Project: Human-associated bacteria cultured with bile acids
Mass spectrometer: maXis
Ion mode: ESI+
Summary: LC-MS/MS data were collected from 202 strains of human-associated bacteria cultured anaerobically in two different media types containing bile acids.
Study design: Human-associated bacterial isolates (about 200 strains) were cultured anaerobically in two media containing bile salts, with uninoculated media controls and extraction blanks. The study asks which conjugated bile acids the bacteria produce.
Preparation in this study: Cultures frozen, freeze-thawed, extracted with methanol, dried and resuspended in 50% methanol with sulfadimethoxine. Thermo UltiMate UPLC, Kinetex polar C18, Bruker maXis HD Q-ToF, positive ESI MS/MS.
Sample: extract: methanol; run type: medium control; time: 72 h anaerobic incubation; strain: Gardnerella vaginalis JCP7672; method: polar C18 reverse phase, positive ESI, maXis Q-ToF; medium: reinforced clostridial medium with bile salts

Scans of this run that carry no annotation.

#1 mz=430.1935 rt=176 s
86.077 20
263.120 10
287.152 10
310.152 62
332.134 9
380.660 100
381.157 63
381.658 12
423.191 9
430.194 59

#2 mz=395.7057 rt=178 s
86.077 68
120.064 57
136.060 78
155.066 34
217.123 73
229.144 42
233.115 39
245.118 100
261.115 88
394.190 31

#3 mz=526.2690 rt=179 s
86.077 19
136.061 13
155.068 14
217.122 14
229.144 100
245.119 19
343.157 15
383.225 17
399.202 22
425.208 22

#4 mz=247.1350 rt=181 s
85.018 8
103.037 16
105.049 14
113.017 20
120.063 100
157.997 8
169.119 10
174.115 73
197.113 17
199.120 10

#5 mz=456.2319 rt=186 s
120.064 14
136.061 100
137.063 12
217.119 8
229.144 13
235.135 54
236.137 10
245.116 12
292.118 8
383.223 8

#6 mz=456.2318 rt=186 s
136.060 100
137.065 12
229.149 8
235.135 31
245.116 5
263.124 5
325.162 7
383.224 5
405.206 5
439.192 10

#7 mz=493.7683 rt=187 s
116.055 100
155.067 24
183.139 47
229.144 42
235.133 67
245.120 29
263.127 28
337.216 89
365.213 56
459.748 20

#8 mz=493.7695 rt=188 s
86.078 42
110.054 31
116.056 100
136.060 73
183.133 48
240.159 45
245.121 47
263.130 38
337.214 35
399.201 34

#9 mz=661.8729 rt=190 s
86.078 13
120.064 27
173.113 11
201.115 11
242.140 11
245.103 100
246.107 22
355.154 12
496.315 26
583.326 25

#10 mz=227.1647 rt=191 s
84.940 8
85.990 10
86.078 100
97.023 8
114.074 33
115.031 9
115.076 9
126.076 9
154.145 75
182.141 24

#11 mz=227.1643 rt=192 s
86.077 97
113.017 15
114.074 38
120.039 8
126.075 15
154.144 100
182.140 16
183.147 9
199.953 7
209.046 7

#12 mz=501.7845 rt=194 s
115.070 14
136.061 24
155.067 17
185.152 26
213.147 15
217.120 20
229.143 100
245.115 22
286.160 15
383.227 24

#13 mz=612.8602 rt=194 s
86.077 29
171.137 27
199.097 22
199.131 56
227.092 22
245.103 100
296.187 28
342.172 21
344.177 44
583.310 31

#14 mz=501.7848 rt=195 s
86.077 23
136.058 30
155.067 41
185.152 36
213.149 34
217.121 29
229.145 100
245.119 45
286.167 33
383.222 39

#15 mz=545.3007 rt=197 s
86.077 26
155.069 35
173.113 42
201.111 37
229.144 100
245.115 24
286.166 20
300.185 67
383.223 64
384.224 25

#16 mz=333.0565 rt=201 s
84.025 10
130.046 28
133.070 10
223.026 11
241.039 11
241.130 10
242.055 14
275.889 11
303.108 10
333.053 100

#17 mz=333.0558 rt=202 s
130.048 73
156.063 12
158.914 10
159.101 10
160.102 9
165.032 9
177.039 14
212.027 16
225.052 10
333.056 100

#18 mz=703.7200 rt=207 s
86.077 53
120.064 27
200.127 100
215.129 22
228.122 26
245.105 70
425.210 28
508.288 19
620.340 21
644.012 28

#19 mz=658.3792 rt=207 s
86.079 40
120.062 33
211.134 33
245.107 100
342.175 26
344.172 17
374.204 19
421.933 17
429.223 18
583.319 22

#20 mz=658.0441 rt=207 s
86.075 13
101.052 16
120.063 17
183.139 13
199.097 11
217.121 14
245.104 100
387.235 13
583.323 12
650.379 13

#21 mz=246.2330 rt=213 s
88.056 12
102.075 5
106.069 20
124.067 4
202.205 9
205.125 5
228.223 35
229.123 4
229.220 6
246.232 100

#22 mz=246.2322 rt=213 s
86.038 4
88.058 31
102.074 13
106.068 14
127.066 4
181.207 4
184.106 4
200.187 6
228.222 38
246.234 100

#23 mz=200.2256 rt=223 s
91.034 26
103.908 10
116.126 17
154.021 10
158.917 10
170.952 10
176.968 26
177.965 12
182.084 10
200.223 100

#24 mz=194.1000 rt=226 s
81.994 6
84.940 6
105.051 6
107.032 37
108.035 8
124.073 6
124.095 6
133.056 10
135.028 100
136.034 12

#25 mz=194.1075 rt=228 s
81.026 10
84.940 12
95.044 7
101.001 7
107.031 100
121.062 13
135.028 60
136.032 27
165.127 6
166.075 6

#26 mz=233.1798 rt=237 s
151.964 10
161.087 11
175.096 18
201.113 13
203.134 15
217.118 20
217.148 100
218.147 11
221.039 11
233.180 68

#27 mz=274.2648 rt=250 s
99.970 14
102.075 10
106.068 17
107.077 8
113.947 9
150.995 9
176.918 9
185.040 12
256.257 12
274.265 100

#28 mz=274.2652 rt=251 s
84.940 1
88.056 17
102.073 4
106.068 12
107.072 1
212.226 1
230.241 2
256.254 17
257.257 3
274.265 100

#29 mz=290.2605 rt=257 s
88.057 42
122.065 21
145.083 12
151.109 14
200.127 14
203.034 11
206.895 14
242.238 96
243.243 18
290.264 100

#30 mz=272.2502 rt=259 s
84.943 8
86.080 9
88.057 62
100.057 16
102.075 23
106.068 17
254.238 100
256.253 42
270.302 10
272.251 27

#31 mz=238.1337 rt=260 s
79.034 12
84.940 15
136.091 16
137.086 13
148.051 11
176.926 15
178.108 100
197.095 10
226.067 9
238.133 10

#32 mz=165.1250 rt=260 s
83.000 9
84.940 100
85.944 8
96.062 17
101.010 10
103.041 19
105.016 10
110.018 10
120.065 63
138.003 7

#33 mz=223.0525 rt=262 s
95.067 52
96.060 56
120.065 58
121.086 62
130.915 56
134.927 52
163.038 100
176.967 54
190.983 68
216.970 58

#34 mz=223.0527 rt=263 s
114.930 14
115.035 30
119.068 18
127.918 14
137.985 19
155.964 16
190.996 32
191.961 29
207.025 82
209.000 100

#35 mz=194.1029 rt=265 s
76.907 11
77.019 6
102.930 6
103.034 7
107.032 54
133.999 6
134.926 5
135.028 100
149.098 6
172.992 8

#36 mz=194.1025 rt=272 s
79.023 7
107.030 52
110.059 9
123.074 8
135.027 100
136.032 19
143.983 8
149.088 8
172.934 6
188.047 6

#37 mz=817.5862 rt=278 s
245.143 3
337.246 3
355.257 100
356.261 23
357.265 5
373.268 59
374.271 17
375.275 2

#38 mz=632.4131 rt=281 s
355.257 100
356.260 24
373.269 21
374.271 6
431.272 22
432.274 4
447.239 17
448.243 4
465.248 26
466.248 6

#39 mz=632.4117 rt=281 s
355.257 100
356.260 26
357.261 5
373.270 22
374.274 7
431.274 19
447.240 14
465.250 23
466.253 9
483.258 8

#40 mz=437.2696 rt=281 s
254.193 12
259.163 9
355.255 100
356.259 31
407.167 16
409.180 52
426.191 17
427.195 15
428.195 25
434.285 31

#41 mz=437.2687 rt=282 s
245.147 10
259.160 11
355.199 7
355.258 100
356.260 32
409.173 32
410.178 8
427.187 33
428.199 10
434.280 29

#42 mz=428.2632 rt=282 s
199.136 4
213.152 7
245.143 7
273.176 4
337.246 5
355.257 100
356.261 32
357.266 4
373.269 5
411.214 4

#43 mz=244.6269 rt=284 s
81.050 28
105.052 13
107.067 17
170.064 20
196.082 15
197.095 28
206.103 37
215.107 33
224.114 100
233.120 38

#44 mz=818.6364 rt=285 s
245.144 2
337.245 5
355.257 100
356.261 27
357.263 3
373.268 46
374.271 13
375.274 2

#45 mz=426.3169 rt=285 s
159.101 6
199.136 5
213.153 8
245.146 5
337.244 8
355.258 100
356.259 23
393.205 8
411.217 15
412.222 4

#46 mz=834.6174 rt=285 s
355.257 14
356.260 4
373.268 10
374.272 3
431.273 100
432.277 11
449.284 7

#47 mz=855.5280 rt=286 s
431.271 17
447.243 47
453.259 44
454.262 12
465.249 84
466.250 24
483.262 22
651.384 29
651.885 22
855.533 100

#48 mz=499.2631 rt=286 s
409.170 3
428.707 2
435.241 2
443.233 2
447.242 3
453.255 100
454.258 29
455.258 4
469.246 2
471.267 11

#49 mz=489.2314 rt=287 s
133.084 20
429.231 36
431.272 100
432.275 27
433.231 32
447.237 79
453.257 23
456.244 20
465.248 94
483.254 20

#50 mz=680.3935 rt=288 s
147.105 11
319.233 12
355.259 100
356.258 39
373.269 36
447.242 24
448.246 17
465.249 37
598.103 11
650.882 15

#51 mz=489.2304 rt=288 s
213.152 20
429.222 31
431.273 63
433.237 39
447.241 64
448.237 20
453.253 43
454.251 28
465.248 100
466.252 24

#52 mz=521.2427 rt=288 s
167.073 11
336.873 9
404.182 13
447.238 31
448.234 9
453.254 100
454.268 14
465.255 36
468.723 9
471.266 15

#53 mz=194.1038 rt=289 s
93.978 8
102.924 8
107.031 100
123.039 8
123.989 9
135.028 77
135.099 10
139.104 10
149.090 11
172.995 8

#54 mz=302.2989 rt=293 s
88.057 32
102.075 5
106.069 14
113.043 4
113.923 5
200.166 4
204.920 4
284.287 24
285.291 11
302.296 100

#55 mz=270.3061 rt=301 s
97.057 12
98.958 18
127.096 14
152.922 11
167.987 15
184.193 10
186.209 61
189.019 9
227.046 12
270.306 100

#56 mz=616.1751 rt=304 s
90.957 17
278.903 14
289.894 12
304.910 13
353.950 12
422.848 12
437.175 13
475.927 13
557.162 20
616.178 100

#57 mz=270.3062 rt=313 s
85.082 2
86.086 2
102.109 7
184.195 3
186.210 38
187.215 4
196.906 2
200.931 2
206.915 2
270.307 100

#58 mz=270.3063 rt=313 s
85.080 2
102.110 6
115.112 1
124.071 1
184.193 4
186.209 34
187.073 1
187.213 1
254.238 1
270.306 100

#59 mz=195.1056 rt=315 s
82.993 8
84.943 9
107.032 39
108.035 13
125.082 8
128.011 11
135.028 100
136.031 21
183.097 11
195.103 8

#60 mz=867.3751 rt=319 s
90.957 6
114.039 7
128.936 7
200.937 6
226.940 9
265.020 6
293.070 6
453.164 100
454.165 38
455.158 13

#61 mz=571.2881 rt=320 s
80.929 8
90.956 11
250.927 8
266.883 11
298.881 13
300.903 8
343.186 9
349.083 8
437.188 100
438.199 35

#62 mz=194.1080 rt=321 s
88.918 5
96.034 7
98.042 11
107.032 60
121.009 7
124.100 11
134.995 6
135.029 100
136.028 8
194.111 9

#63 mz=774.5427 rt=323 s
157.067 6
230.149 6
233.119 10
294.930 6
434.860 9
436.818 6
437.188 100
438.191 14
440.818 6
572.872 6

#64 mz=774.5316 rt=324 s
158.950 19
254.890 8
296.152 10
321.657 9
402.049 9
437.194 100
438.192 17
439.202 9
504.797 12
551.276 9

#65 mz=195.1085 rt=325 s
77.019 8
81.050 19
107.032 65
129.948 9
133.064 11
134.031 7
135.028 100
136.032 14
136.916 7
156.947 9

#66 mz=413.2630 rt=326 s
80.929 7
91.034 9
104.046 8
119.068 100
120.071 13
133.050 7
135.065 9
179.128 7
340.904 8
413.261 42

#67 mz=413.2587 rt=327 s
117.052 12
119.068 100
135.062 12
147.049 7
193.121 7
209.094 6
270.925 6
278.881 7
336.161 5
413.257 31

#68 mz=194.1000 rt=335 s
79.032 7
95.055 8
96.971 9
107.032 73
114.926 8
130.982 7
135.029 100
136.028 17
152.936 9
188.959 10

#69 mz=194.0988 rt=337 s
77.019 5
80.031 7
97.949 7
107.032 51
113.945 5
128.969 5
135.028 100
136.032 16
138.901 4
140.940 6

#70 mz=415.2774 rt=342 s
119.067 3
135.098 3
161.121 3
173.085 2
195.120 2
221.145 3
244.206 2
357.267 6
358.269 3
415.277 100

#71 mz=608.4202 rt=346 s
339.261 5
357.273 100
358.277 23
359.282 4
403.264 5
431.244 11
432.251 4
449.255 18
450.260 7
467.263 13

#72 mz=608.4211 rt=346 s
195.125 4
321.251 4
339.263 5
357.273 100
358.276 28
431.243 16
449.255 23
450.260 7
467.265 12
608.419 3

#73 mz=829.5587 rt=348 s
415.279 12
416.282 5
433.288 4
437.191 30
437.260 100
438.191 12
438.262 28
439.182 3
439.267 5
829.557 20

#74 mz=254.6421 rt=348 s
105.052 26
170.064 60
177.076 27
178.080 26
184.079 29
197.089 47
207.112 25
216.117 43
225.121 100
234.127 47

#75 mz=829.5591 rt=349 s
415.279 9
437.192 28
437.261 100
438.195 6
438.262 25
439.198 4
439.264 6
455.271 4
825.557 2
829.558 8

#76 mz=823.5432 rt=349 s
415.277 21
431.253 34
437.193 25
437.257 22
449.258 14
467.259 18
627.390 16
627.896 20
628.396 12
823.541 100

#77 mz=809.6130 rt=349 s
415.277 100
416.281 27
417.283 4
433.288 16
434.292 4

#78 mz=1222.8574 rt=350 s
415.279 3
437.260 75
438.262 19
439.260 3
825.555 5
826.549 3
827.544 3
829.560 100
830.561 58
831.564 16

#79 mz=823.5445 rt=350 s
415.270 16
431.248 31
437.187 14
437.263 66
438.258 11
449.253 58
450.261 17
467.262 22
627.390 20
823.545 100

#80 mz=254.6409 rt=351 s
83.065 17
107.069 36
109.085 26
130.029 13
170.064 17
178.078 16
184.078 18
207.107 31
216.121 14
225.123 100

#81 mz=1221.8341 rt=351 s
437.259 54
438.263 13
455.272 4
823.544 4
824.546 12
825.551 15
829.560 100
830.562 56
831.564 17
832.566 5

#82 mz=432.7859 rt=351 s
175.134 7
215.167 8
247.158 7
275.190 4
357.271 100
358.272 30
395.219 6
413.229 23
414.234 9
431.245 73

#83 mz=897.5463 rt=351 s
416.278 10
437.260 19
438.251 7
802.467 7
847.522 10
849.541 9
851.544 100
852.466 7
852.540 34
853.544 8

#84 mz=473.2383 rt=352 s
80.928 24
395.222 28
413.240 15
415.280 100
416.277 36
431.238 34
433.283 16
437.258 19
449.256 27
467.259 12

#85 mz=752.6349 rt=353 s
84.024 10
138.052 9
207.093 14
208.886 15
360.314 94
399.658 14
415.276 100
416.283 34
433.289 20
437.248 13

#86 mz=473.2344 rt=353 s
80.929 16
82.924 18
140.047 12
413.228 47
415.281 100
416.272 13
431.243 45
433.287 17
437.263 42
449.264 36

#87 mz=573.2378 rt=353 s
229.144 10
280.930 6
310.086 7
319.218 7
407.151 6
411.138 7
437.259 100
438.265 21
505.252 17
567.219 9

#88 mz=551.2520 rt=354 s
128.939 8
158.949 7
437.260 100
438.263 33
439.266 5
455.272 5
499.178 7
505.244 17
506.244 7
523.247 5

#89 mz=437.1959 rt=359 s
97.050 13
98.058 8
188.909 10
215.168 9
218.136 9
322.249 10
357.273 9
360.061 12
379.811 10
437.190 100

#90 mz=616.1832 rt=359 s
90.957 12
110.058 10
128.942 11
216.912 10
344.898 9
557.159 13
558.165 29
559.110 9
614.186 12
616.177 100

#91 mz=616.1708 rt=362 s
128.937 13
200.941 8
223.029 8
285.946 10
301.918 9
513.618 8
557.159 33
558.167 22
614.178 14
616.175 100

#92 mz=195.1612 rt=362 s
78.028 8
91.034 17
95.030 9
96.923 9
98.041 15
107.032 72
135.029 100
136.033 39
150.952 9
153.072 9

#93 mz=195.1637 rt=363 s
107.032 72
108.036 5
121.048 6
123.010 7
124.072 15
135.028 100
136.025 6
137.036 6
154.041 8
162.027 6

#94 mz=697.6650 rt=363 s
90.956 18
226.944 15
271.164 12
288.909 12
360.318 100
361.318 15
362.323 13
368.142 12
564.718 15
651.219 13

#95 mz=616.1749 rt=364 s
89.972 10
128.937 9
158.948 18
221.124 15
238.925 9
350.162 8
511.213 9
557.163 28
558.157 24
616.175 100

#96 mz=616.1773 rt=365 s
242.844 8
274.902 9
290.921 10
320.772 9
437.261 11
457.981 16
557.158 46
558.161 23
614.187 23
616.173 100

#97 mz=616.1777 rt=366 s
80.929 10
158.958 8
278.213 8
279.105 8
350.880 8
455.833 9
552.241 9
557.158 45
558.161 25
616.174 100

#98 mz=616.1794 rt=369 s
90.963 10
158.951 6
273.011 9
342.861 7
456.004 8
557.154 44
558.167 27
559.158 9
614.182 10
616.178 100

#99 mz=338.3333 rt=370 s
81.050 46
83.066 100
93.052 35
95.067 36
97.047 34
97.082 86
100.057 38
109.084 42
121.084 34
128.091 57

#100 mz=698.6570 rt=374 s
158.952 10
159.962 6
226.943 10
310.165 4
360.317 100
361.329 11
366.160 4
385.131 4
567.550 5
673.239 5
